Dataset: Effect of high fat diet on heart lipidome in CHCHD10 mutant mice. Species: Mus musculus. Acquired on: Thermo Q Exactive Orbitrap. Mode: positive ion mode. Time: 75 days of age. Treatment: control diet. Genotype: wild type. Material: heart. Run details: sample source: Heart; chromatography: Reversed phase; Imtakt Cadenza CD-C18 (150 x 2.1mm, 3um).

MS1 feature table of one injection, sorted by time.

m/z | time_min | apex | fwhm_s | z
519.4963 | 17.73 | 7.7e5 | 6 | -
920.5989 | 17.75 | 1.9e6 | 8 | 1
805.6424 | 17.75 | 1.2e6 | 6 | -
804.5516 | 17.77 | 4.4e6 | 13 | 1
633.5226 | 17.77 | 3.6e6 | 10 | 1
875.6610 | 17.79 | 2.4e6 | 7 | 1
812.4990 | 17.79 | 2.2e6 | 8 | 1
390.2761 | 17.79 | 9.1e5 | 8 | -
954.6067 | 17.81 | 4.3e6 | 9 | 1
531.4070 | 17.83 | 2.5e6 | 20 | -
591.5327 | 17.87 | 2.8e6 | 8 | -
724.5275 | 17.91 | 1.9e6 | 8 | -
655.5657 | 17.92 | 4.1e6 | 11 | 1
630.5516 | 17.94 | 4.7e6 | 13 | -
889.5801 | 17.96 | 5.7e6 | 13 | 1
932.6234 | 17.96 | 4.5e6 | 9 | 1
625.5192 | 17.98 | 4.0e6 | 10 | 1
800.5561 | 17.98 | 3.1e6 | 8 | 1
845.5884 | 18.00 | 1.9e6 | 8 | -
692.5227 | 18.00 | 1.8e6 | 11 | -
858.5856 | 18.02 | 6.0e6 | 17 | 1
788.5146 | 18.04 | 2.9e6 | 10 | -
710.5587 | 18.06 | 5.6e6 | 9 | -
797.5849 | 18.06 | 1.5e6 | 11 | -
603.5348 | 18.06 | 1.2e6 | 7 | -
872.5521 | 18.08 | 5.4e6 | 20 | 1
780.5907 | 18.08 | 4.7e6 | 10 | 1
814.5308 | 18.08 | 4.3e6 | 8 | 1
651.5333 | 18.08 | 3.0e6 | 14 | 1
570.5467 | 18.08 | 2.9e6 | 9 | 1
778.5674 | 18.08 | 1.9e6 | 7 | -
804.5487 | 18.08 | 8.8e5 | 8 | -
733.5463 | 18.10 | 1.8e6 | 8 | -
765.5254 | 18.10 | 1.1e6 | 9 | -
807.5707 | 18.12 | 1.8e6 | 13 | -
806.6039 | 18.14 | 6.1e6 | 8 | 1
508.5811 | 18.14 | 2.6e6 | 8 | -
627.5324 | 18.14 | 1.3e6 | 11 | -
849.6162 | 18.15 | 2.1e6 | 6 | -
361.2732 | 18.15 | 9.5e5 | 8 | -
583.5077 | 18.17 | 2.9e6 | 9 | -
372.3183 | 18.17 | 1.2e6 | 7 | -
484.2818 | 18.17 | 1.1e6 | 5 | -
391.2829 | 18.17 | 6.0e5 | 13 | -
863.6335 | 18.19 | 3.6e6 | 11 | -
882.6051 | 18.19 | 2.0e6 | 8 | -
758.6237 | 18.19 | 9.1e5 | 8 | -
780.5524 | 18.21 | 3.1e6 | 14 | 1
735.6592 | 18.21 | 2.2e6 | 7 | -
509.5846 | 18.21 | 8.2e5 | 6 | -
762.5464 | 18.23 | 5.0e6 | 5 | 1
798.5412 | 18.23 | 3.8e6 | 14 | 1
930.6043 | 18.23 | 2.0e6 | 7 | -
864.5724 | 18.25 | 2.8e6 | 7 | 1
605.5497 | 18.25 | 2.4e6 | 9 | -
609.5234 | 18.27 | 2.1e6 | 8 | -
780.5878 | 18.33 | 4.2e6 | 7 | -
530.5408 | 18.33 | 3.1e6 | 7 | -
760.4516 | 18.33 | 3.0e6 | 11 | -
765.5983 | 18.33 | 2.9e6 | 5 | -
577.5172 | 18.33 | 1.1e6 | 8 | -
512.5302 | 18.35 | 4.7e6 | 9 | -
731.5392 | 18.40 | 2.5e6 | 8 | -
848.5555 | 18.42 | 3.0e6 | 8 | -
368.3883 | 18.42 | 8.6e5 | 7 | -
858.5957 | 18.44 | 2.5e6 | 7 | -
730.5379 | 18.46 | 3.7e6 | 9 | -
369.3508 | 18.48 | 1.8e6 | 6 | -
807.5723 | 18.48 | 1.7e6 | 8 | -
830.5067 | 18.52 | 2.9e6 | 9 | 1
783.6376 | 18.54 | 5.7e6 | 10 | 1
863.6341 | 18.54 | 3.3e6 | 13 | 1
879.6561 | 18.54 | 2.6e6 | 8 | -
383.3303 | 18.54 | 7.7e5 | 7 | -
770.6053 | 18.56 | 5.4e6 | 13 | 1
656.5226 | 18.57 | 1.8e6 | 3 | -
815.6223 | 18.59 | 5.4e6 | 11 | -
809.6485 | 18.59 | 2.8e6 | 10 | -
779.5757 | 18.61 | 2.4e6 | 10 | -
580.5356 | 18.61 | 1.7e6 | 8 | -
824.5540 | 18.67 | 5.4e6 | 13 | -
579.5351 | 18.67 | 4.1e6 | 8 | -
738.5408 | 18.67 | 3.7e6 | 9 | -
816.5738 | 18.69 | 1.4e6 | 18 | -
757.5531 | 18.71 | 1.2e6 | 7 | -
764.5585 | 18.73 | 3.1e6 | 9 | -
764.5973 | 18.73 | 1.6e6 | 6 | -
798.5959 | 18.75 | 3.8e6 | 9 | -
702.5448 | 18.75 | 2.6e6 | 9 | -
825.5610 | 18.75 | 2.3e6 | 11 | 1
609.5242 | 18.75 | 1.5e6 | 9 | -
802.5714 | 18.77 | 2.0e6 | 8 | -
769.5931 | 18.77 | 1.3e6 | 16 | -
772.5238 | 18.79 | 5.6e6 | 8 | 1
833.5850 | 18.79 | 2.1e6 | 9 | -
870.5995 | 18.79 | 1.3e6 | 6 | -
756.5504 | 18.79 | 1.3e6 | 8 | -
740.5201 | 18.79 | 1.1e6 | 8 | -
742.5728 | 18.79 | 9.3e5 | 13 | -
692.5209 | 18.80 | 5.2e6 | 9 | 1
798.5368 | 18.80 | 1.6e6 | 5 | -
956.6212 | 18.80 | 1.0e6 | 6 | -
809.6484 | 18.82 | 3.3e6 | 11 | -
577.5189 | 18.82 | 2.6e6 | 7 | 1
842.5843 | 18.82 | 1.1e6 | 7 | -
846.6341 | 18.84 | 2.1e6 | 7 | -
889.6498 | 18.84 | 1.5e6 | 6 | -
806.5086 | 18.88 | 3.0e6 | 13 | 1
806.6030 | 18.88 | 2.1e6 | 11 | 1
341.3045 | 18.88 | 6.7e5 | 9 | -
388.3416 | 18.90 | 5.8e5 | 9 | -
837.6837 | 18.92 | 4.4e6 | 9 | -
628.5127 | 18.92 | 2.5e6 | 8 | -
822.5968 | 18.92 | 2.0e6 | 11 | -
855.6569 | 18.94 | 3.2e6 | 11 | -
653.5492 | 18.94 | 2.3e6 | 13 | -
820.5832 | 18.94 | 1.6e6 | 9 | 1
841.6351 | 18.96 | 2.7e6 | 7 | -
1048.8218 | 18.96 | 2.2e6 | 9 | -
764.5587 | 19.00 | 4.8e6 | 10 | 1
856.6576 | 19.00 | 1.4e6 | 14 | -
773.5865 | 19.00 | 1.4e6 | 13 | -
732.5537 | 19.00 | 1.4e6 | 8 | -
632.5238 | 19.01 | 1.6e6 | 10 | -
556.4922 | 19.03 | 1.1e6 | 3 | -
850.5703 | 19.05 | 2.1e6 | 7 | 1
766.5716 | 19.05 | 2.0e6 | 9 | -
874.5713 | 19.05 | 1.6e6 | 13 | -
669.3321 | 19.05 | 9.7e5 | 8 | -
832.5834 | 19.07 | 1.8e6 | 10 | 1
786.6742 | 19.07 | 1.5e6 | 6 | -
767.6037 | 19.07 | 1.4e6 | 7 | -
647.5033 | 19.07 | 7.3e5 | 6 | -
792.6239 | 19.09 | 5.9e6 | 11 | 1
772.5764 | 19.09 | 2.7e6 | 8 | -
846.5966 | 19.09 | 1.7e6 | 6 | -
793.5880 | 19.09 | 6.7e5 | 31 | -
762.5416 | 19.09 | 4.0e5 | 8 | -
772.5818 | 19.11 | 3.2e6 | 9 | -
808.6205 | 19.11 | 1.4e6 | 9 | 1
783.6377 | 19.11 | 8.5e5 | 9 | -
771.6074 | 19.13 | 3.8e6 | 8 | -
782.5077 | 19.13 | 1.4e6 | 9 | -
764.6161 | 19.13 | 1.4e6 | 7 | 1
866.5875 | 19.13 | 9.6e5 | 5 | -
708.5561 | 19.15 | 2.9e6 | 9 | 1
797.6538 | 19.15 | 2.9e6 | 9 | 1
845.6729 | 19.15 | 1.8e6 | 7 | 1
792.5814 | 19.15 | 1.8e6 | 18 | -
786.5234 | 19.15 | 1.5e6 | 14 | -
830.6791 | 19.15 | 1.3e6 | 7 | -
531.5473 | 19.15 | 1.1e6 | 6 | -
786.5384 | 19.15 | 9.1e5 | 8 | -
714.5410 | 19.19 | 2.1e6 | 10 | 1
509.2850 | 19.19 | 1.1e6 | 7 | -
391.2834 | 19.19 | 1.0e6 | 11 | -
831.6557 | 19.19 | 8.7e5 | 8 | -
526.2926 | 19.21 | 2.1e6 | 10 | 1
829.6780 | 19.21 | 1.8e6 | 10 | -
777.4653 | 19.21 | 1.2e6 | 7 | -
868.6012 | 19.21 | 1.1e6 | 8 | -
828.5489 | 19.21 | 1.0e6 | 11 | -
522.5967 | 19.21 | 7.8e5 | 9 | -
611.5392 | 19.21 | 7.6e5 | 7 | -
775.6333 | 19.21 | 7.4e5 | 8 | -
877.6771 | 19.23 | 4.3e6 | 10 | 1
385.2730 | 19.23 | 2.5e6 | 9 | 1
1004.7938 | 19.23 | 2.5e6 | 10 | 1
777.6200 | 19.23 | 2.4e6 | 7 | -
392.2914 | 19.23 | 2.0e6 | 8 | -
775.5452 | 19.23 | 1.3e6 | 9 | -
388.3415 | 19.23 | 6.8e5 | 14 | -
781.5713 | 19.23 | 4.0e5 | 6 | -
814.5091 | 19.24 | 3.2e6 | 11 | 1
508.2816 | 19.24 | 2.6e6 | 9 | -
531.4071 | 19.24 | 2.5e6 | 36 | -
755.5661 | 19.24 | 2.4e6 | 9 | -
842.5888 | 19.24 | 1.1e6 | 8 | -
550.6277 | 19.24 | 9.9e5 | 22 | -
641.5140 | 19.24 | 9.4e5 | 12 | -
682.5397 | 19.24 | 3.6e5 | 7 | -
749.6141 | 19.28 | 3.4e6 | 13 | 1
774.5422 | 19.28 | 2.2e6 | 16 | -
591.4981 | 19.28 | 1.4e6 | 10 | 1
667.5285 | 19.28 | 9.1e5 | 3 | -
823.5981 | 19.30 | 1.7e6 | 14 | -
742.5731 | 19.30 | 9.0e5 | 13 | -
848.6506 | 19.30 | 7.8e5 | 9 | 1
285.2416 | 19.30 | 5.0e5 | 13 | -
532.4108 | 19.32 | 1.0e6 | 20 | -
614.4818 | 19.32 | 3.4e5 | 16 | -
546.5240 | 19.34 | 4.6e6 | 9 | 1
564.5340 | 19.34 | 3.5e6 | 10 | 1
573.4878 | 19.34 | 2.4e6 | 14 | 1
876.5866 | 19.34 | 1.8e6 | 7 | -
884.6131 | 19.34 | 1.0e6 | 7 | -
691.5821 | 19.34 | 7.1e5 | 10 | -
586.5221 | 19.36 | 1.4e6 | 7 | -
797.6534 | 19.36 | 1.4e6 | 12 | -
338.3411 | 19.36 | 2.9e5 | 12 | -
